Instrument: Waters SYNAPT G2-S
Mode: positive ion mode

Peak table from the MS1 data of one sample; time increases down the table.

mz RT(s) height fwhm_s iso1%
508.382 1880 1.2e3 29 -
493.495 1880 1.1e3 72 50
663.445 1880 9.8e2 23 -
618.418 1880 9.3e2 14 -
519.511 1880 8.8e2 56 -
311.294 1880 7.6e2 20 -
509.384 1880 6.9e2 25 -
552.135 1880 6.1e2 14 -
91.055 1880 5.4e2 36 -
151.148 1880 4.6e2 16 -
535.544 1880 4.6e2 27 -
427.279 1880 4.1e2 27 -
180.980 1880 3.5e2 39 -
1028.285 1883 1.1e3 22 -
433.328 1883 1.0e3 31 -
471.284 1883 8.7e2 46 -
297.278 1883 6.7e2 57 -
744.539 1883 6.2e2 27 -
177.126 1883 5.8e2 21 -
521.561 1883 5.7e2 29 -
657.495 1883 4.1e2 12 -
284.265 1886 1.1e3 83 -
337.271 1886 9.9e2 27 -
525.636 1886 9.8e2 18 75
702.529 1886 9.3e2 23 -
658.504 1886 9.0e2 31 -
239.237 1886 8.4e2 10 -
397.548 1886 7.2e2 16 -
600.434 1886 6.9e2 54 -
507.515 1886 6.3e2 18 -
293.175 1886 6.1e2 20 -
284.295 1886 5.9e2 37 -
513.129 1886 5.8e2 33 -
145.101 1886 5.4e2 68 -
127.148 1886 5.2e2 27 -
267.231 1886 5.0e2 27 -
123.081 1886 4.2e2 14 -
480.521 1886 3.9e2 23 -
297.240 1888 1.1e3 14 -
242.248 1888 1.1e3 16 -
538.644 1888 1.0e3 54 39
449.369 1888 8.8e2 8 -
357.011 1888 8.4e2 73 -
571.458 1888 7.8e2 18 -
551.415 1888 5.8e2 10 -
312.325 1888 5.5e2 10 -
371.101 1888 4.7e2 20 -
415.035 1890 7.4e2 33 -
656.489 1890 7.4e2 29 -
537.163 1890 6.0e2 79 -
664.455 1890 5.6e2 29 -
313.040 1890 5.3e2 69 -
816.687 1890 5.0e2 14 -
209.153 1890 4.1e2 29 -
259.282 1890 4.0e2 29 -
279.092 1890 3.6e2 19 -
341.018 1890 3.6e2 23 -
801.666 1890 3.5e2 20 -
255.232 1892 9.9e2 16 -
541.156 1892 6.0e2 17 -
612.463 1892 5.4e2 31 -
445.081 1892 4.9e2 41 -
443.300 1892 4.6e2 25 -
333.299 1892 3.5e2 14 -
1028.291 1894 1.1e3 23 61
516.386 1894 9.0e2 12 -
486.504 1894 8.0e2 14 -
1078.307 1894 4.7e2 18 -
339.287 1894 4.1e2 17 -
381.296 1897 1.1e3 9 -
433.333 1897 9.5e2 21 -
341.305 1897 8.9e2 12 -
594.458 1897 7.4e2 29 -
527.433 1897 7.4e2 33 -
816.704 1897 7.3e2 21 36
428.372 1897 6.0e2 14 -
456.314 1897 5.3e2 39 -
163.076 1897 4.8e2 35 -
307.264 1897 4.4e2 16 -
409.308 1897 4.3e2 14 -
533.525 1897 4.1e2 27 -
438.377 1899 9.1e2 29 -
465.376 1899 8.4e2 14 -
540.660 1899 8.0e2 23 -
770.554 1899 6.3e2 18 -
239.147 1899 5.0e2 24 -
509.397 1899 4.7e2 9 -
469.308 1899 4.4e2 17 -
295.260 1899 4.2e2 17 -
1055.308 1899 4.1e2 23 -
308.293 1899 3.9e2 21 -
670.593 1899 3.8e2 14 -
275.164 1901 1.2e3 31 22
682.505 1901 1.1e3 20 -
550.644 1901 8.8e2 39 -
283.174 1901 4.7e2 15 -
298.046 1901 4.3e2 20 -
667.303 1903 1.1e3 11 -
815.700 1903 1.0e3 11 -
413.289 1903 1.0e3 17 -
131.086 1903 8.9e2 9 -
516.161 1903 6.7e2 11 -
111.117 1903 6.6e2 13 -
69.070 1903 6.2e2 17 -
387.540 1903 5.7e2 20 -
369.278 1903 5.2e2 15 -
814.583 1903 4.4e2 19 -
399.251 1903 4.3e2 15 -
488.126 1903 4.2e2 15 -
228.231 1903 3.7e2 19 -
91.055 1903 3.6e2 9 -
327.199 1903 3.6e2 16 -
650.438 1903 3.5e2 15 -
599.413 1903 3.5e2 19 -
309.277 1905 1.0e3 27 -
770.562 1905 9.3e2 21 62
311.256 1905 6.7e2 34 -
456.320 1905 5.4e2 15 -
443.306 1905 5.2e2 17 -
236.168 1905 4.3e2 17 -
257.246 1905 3.6e2 19 -
762.227 1909 8.8e2 27 -
471.280 1909 8.0e2 14 -
604.324 1909 6.8e2 18 -
385.291 1909 5.6e2 13 -
241.232 1909 5.0e2 23 -
177.128 1909 3.9e2 17 -
546.627 1909 3.9e2 16 -
341.265 1911 1.1e3 9 -
343.298 1911 5.8e2 14 -
271.203 1913 5.3e2 6 -
149.060 1913 4.5e2 22 -
697.294 1913 4.0e2 5 -
305.244 1914 6.4e2 13 -
231.209 1914 5.8e2 4 -
303.229 1914 5.7e2 8 -
649.299 1914 1.1e3 12 37
628.496 1914 8.4e2 7 23
287.237 1914 7.9e2 10 -
665.267 1914 7.7e2 8 -
200.938 1914 4.6e2 6 -
324.289 1915 3.9e2 6 -
343.090 1915 3.8e2 3 -
253.143 1915 3.7e2 7 -
630.323 1915 5.5e2 9 -
377.326 1915 4.7e2 10 -
387.536 1915 6.5e2 3 -
411.020 1915 5.8e2 17 -
528.659 1915 4.9e2 4 -
437.311 1915 3.9e2 4 -
101.009 1915 3.8e2 14 -
526.426 1916 7.5e2 9 -
230.888 1916 4.3e2 5 -
645.335 1916 4.5e2 3 -
761.208 1917 3.6e2 4 -
105.963 1917 6.7e2 2 -
515.150 1917 9.4e2 9 -
182.962 1917 5.0e2 7 -
343.089 1917 5.0e2 2 -
360.365 1917 5.0e2 2 -
502.643 1917 4.2e2 3 -
217.108 1917 3.8e2 4 -
141.959 1917 3.6e2 3 -
621.330 1917 8.8e2 14 40
603.312 1917 5.1e2 2 -
488.126 1917 5.1e2 2 -
235.169 1917 4.9e2 4 -
421.339 1917 1.2e3 8 24
171.149 1917 5.6e2 29 -
792.082 1918 3.9e2 1 -
283.264 1918 8.7e2 2 -
558.626 1918 4.4e2 1 -
665.259 1918 3.9e2 4 -
502.148 1918 4.9e2 2 -
638.484 1918 4.8e2 4 -
465.377 1918 4.5e2 2 -
150.113 1918 4.4e2 2 -
759.228 1918 4.1e2 5 -
253.141 1918 3.8e2 1 -
540.159 1919 5.6e2 2 -
268.264 1919 5.1e2 5 -
665.272 1919 4.5e2 6 -
659.354 1919 4.4e2 4 -
217.104 1919 5.9e2 2 -
283.260 1919 4.5e2 4 -
528.652 1919 3.6e2 5 -
770.560 1919 3.8e2 1 -
68.982 1920 4.1e2 12 -
502.141 1920 7.0e2 2 -
528.160 1920 6.8e2 2 -
792.086 1920 4.0e2 1 -
603.327 1920 4.3e2 3 -
621.337 1920 5.3e2 4 -
397.543 1920 4.0e2 5 -
97.969 1921 9.1e2 19 -
487.626 1921 7.8e2 13 -
110.009 1921 7.8e2 71 -
134.118 1921 7.5e2 3 -
230.245 1921 4.5e2 3 -
109.959 1923 5.6e2 10 -
151.950 1923 5.5e2 3 -
540.155 1923 5.4e2 7 -
177.128 1923 4.6e2 5 -
240.883 1923 3.8e2 4 -
401.241 1924 4.0e2 1 -
488.124 1924 3.9e2 1 -
105.963 1924 1.1e3 14 -
222.904 1924 3.9e2 1 -
488.624 1924 3.7e2 2 -
149.953 1925 7.7e2 12 -
411.018 1925 6.5e2 1 -
153.948 1925 5.3e2 1 -
238.884 1925 5.1e2 8 -
279.093 1926 4.5e2 6 -
628.332 1926 3.7e2 1 -
107.960 1926 7.8e2 13 -
527.659 1926 9.2e2 1 37
515.147 1927 6.5e2 1 -
515.658 1927 6.2e2 2 -
527.653 1927 8.3e2 3 41
502.144 1927 4.4e2 1 -
199.180 1927 3.7e2 1 -
240.884 1927 3.5e2 2 -
125.986 1928 4.4e2 1 -
332.328 1928 4.1e2 2 -
236.167 1929 5.8e2 2 -
136.062 1929 6.9e2 1 -
341.092 1929 6.2e2 2 -
182.963 1929 4.5e2 2 -
222.907 1929 4.2e2 5 -
323.083 1929 3.6e2 2 -
411.021 1929 3.9e2 4 -
240.232 1929 7.7e2 6 20
153.949 1929 3.5e2 4 -
150.112 1930 4.2e2 2 -
387.535 1930 4.2e2 2 -
222.905 1930 4.0e2 1 -
217.105 1930 4.9e2 1 -
527.658 1930 6.2e2 2 -
428.035 1930 3.6e2 1 -
161.097 1931 4.2e2 2 -
501.641 1931 6.5e2 6 -
235.169 1931 5.7e2 6 -
488.127 1932 5.1e2 1 -
514.650 1933 7.4e2 3 -
109.960 1933 4.6e2 2 -
178.143 1933 3.6e2 2 -
397.046 1934 3.7e2 5 -
487.626 1934 5.5e2 4 -
515.154 1934 4.4e2 2 -
105.963 1935 7.3e2 7 -
214.916 1935 7.1e2 4 -
488.130 1935 4.0e2 3 -
501.643 1937 3.8e2 2 -
151.951 1937 4.0e2 3 -
539.659 1938 3.7e2 1 -
149.954 1939 4.0e2 2 -
198.938 1939 3.6e2 1 -
97.970 1940 6.0e2 3 -
198.941 1940 5.4e2 5 -
235.169 1940 4.7e2 1 -
487.628 1941 3.9e2 1 -
177.126 1943 3.6e2 3 -
487.623 1944 3.9e2 1 -
235.170 1945 5.3e2 2 -
235.167 1946 4.4e2 1 -
110.009 1948 4.6e2 2 -
396.546 1950 4.0e2 5 -
198.938 1951 3.5e2 6 -
171.149 1951 6.0e2 10 -
279.093 1953 4.4e2 2 -
235.169 1958 4.9e2 3 -
279.093 1959 4.4e2 2 -
214.915 1960 3.7e2 4 -
198.940 1965 4.5e2 1 -
279.091 1965 3.9e2 1 19
171.149 1969 5.1e2 5 -
279.092 1969 3.6e2 2 -
235.169 1970 4.9e2 4 -
110.009 1970 3.6e2 1 -
279.093 1971 3.6e2 4 -
198.938 1972 3.7e2 1 -
149.023 1972 8.0e2 1 -
194.119 1973 3.5e2 2 -
149.023 1974 6.4e2 3 -
118.087 1977 1.1e3 13 -
235.170 1979 3.7e2 4 -
279.092 1980 4.0e2 1 -
163.042 1984 5.4e2 1 -
235.169 1985 3.6e2 5 -
149.024 1989 7.6e2 11 -
235.168 1991 4.8e2 3 -
279.092 1992 3.6e2 2 -
118.087 1992 1.0e3 10 -
163.039 1999 6.8e2 2 -
235.166 2000 3.5e2 2 -
225.148 2002 3.5e2 3 -
235.170 2002 3.7e2 4 -
171.149 2003 4.8e2 3 -
279.094 2006 3.5e2 6 -
161.097 2007 3.8e2 2 -
214.917 2009 3.7e2 2 -
279.092 2011 4.2e2 3 -
235.169 2012 3.9e2 3 -
84.960 2016 7.8e2 4 -
194.119 2019 3.8e2 1 -
279.093 2024 3.9e2 2 -
163.041 2024 3.7e2 1 -
118.087 2025 1.1e3 7 -
101.009 2025 3.5e2 1 -
171.150 2029 4.1e2 3 -
171.150 2033 3.5e2 2 -
171.149 2037 4.4e2 3 -
235.170 2038 5.2e2 5 -
101.008 2039 4.1e2 1 -
214.918 2042 3.9e2 2 -
149.023 2044 6.3e2 3 -
171.151 2044 3.6e2 1 -
163.041 2046 5.1e2 2 -
198.939 2046 3.8e2 2 -
235.167 2048 3.8e2 2 -
118.087 2051 9.8e2 5 -
198.939 2052 3.5e2 1 -
118.087 2058 1.1e3 7 -
171.150 2059 3.7e2 1 -
235.168 2063 4.4e2 4 -
279.093 2063 3.6e2 6 -
84.960 2065 5.2e2 8 -
118.087 2068 1.1e3 19 -
235.169 2070 3.8e2 3 -
101.009 2073 3.6e2 1 -
214.916 2076 3.7e2 1 -
194.116 2077 3.6e2 1 -
171.150 2077 5.6e2 1 -
235.169 2084 5.0e2 4 -
279.092 2084 4.7e2 1 -
149.023 2091 9.0e2 1 -
163.039 2094 6.0e2 5 -
171.149 2094 4.3e2 2 -
84.960 2096 5.5e2 1 -
235.168 2097 4.4e2 1 -
279.094 2097 3.6e2 1 -
171.150 2102 4.3e2 1 -
163.039 2103 6.1e2 2 -
198.941 2106 3.7e2 2 -
149.024 2107 6.7e2 7 -
161.096 2109 3.7e2 1 -
279.093 2111 4.4e2 3 -
171.149 2113 3.6e2 2 -
118.087 2122 1.1e3 7 -
84.960 2122 5.2e2 12 -
279.092 2123 3.7e2 2 -
101.009 2123 3.6e2 1 -
171.150 2124 3.5e2 4 -
101.009 2128 4.1e2 3 -
235.170 2129 4.5e2 5 -
163.040 2130 6.0e2 2 18
171.149 2132 3.5e2 4 -
235.167 2134 4.1e2 4 -
171.150 2136 4.2e2 3 -
118.087 2139 1.0e3 12 -
163.039 2141 5.9e2 1 -
279.092 2147 4.0e2 7 -
171.150 2147 4.1e2 1 -
194.118 2150 3.6e2 2 -
118.087 2151 1.0e3 16 -
84.960 2154 4.8e2 7 -
149.024 2163 6.9e2 1 -
171.151 2163 3.6e2 1 -
235.168 2163 3.8e2 3 -
171.150 2166 4.7e2 4 -
279.092 2171 4.0e2 3 -
235.168 2172 4.2e2 1 -
163.041 2175 6.2e2 1 -
84.960 2176 5.4e2 2 -
235.170 2178 3.9e2 2 -
163.039 2179 6.2e2 8 -
194.117 2182 4.0e2 2 -
198.940 2184 3.6e2 3 -
163.040 2186 4.7e2 2 -
235.169 2186 3.9e2 1 -
279.093 2186 4.0e2 1 -
149.023 2187 6.1e2 3 -
163.041 2189 5.6e2 2 -
235.169 2189 4.5e2 1 -
84.960 2191 5.6e2 4 -
279.093 2191 3.6e2 4 -
279.092 2194 4.3e2 3 -
118.087 2197 1.2e3 11 -
198.940 2200 5.8e2 1 -
123.055 2200 3.5e2 1 -
84.960 2200 5.7e2 3 -
101.009 2201 3.5e2 1 -
198.941 2203 3.7e2 1 -
84.961 2204 4.4e2 4 -
235.169 2205 4.9e2 1 -
171.149 2207 4.4e2 1 -
163.040 2213 7.0e2 3 -
118.087 2217 1.0e3 6 -
118.087 2218 1.0e3 6 -
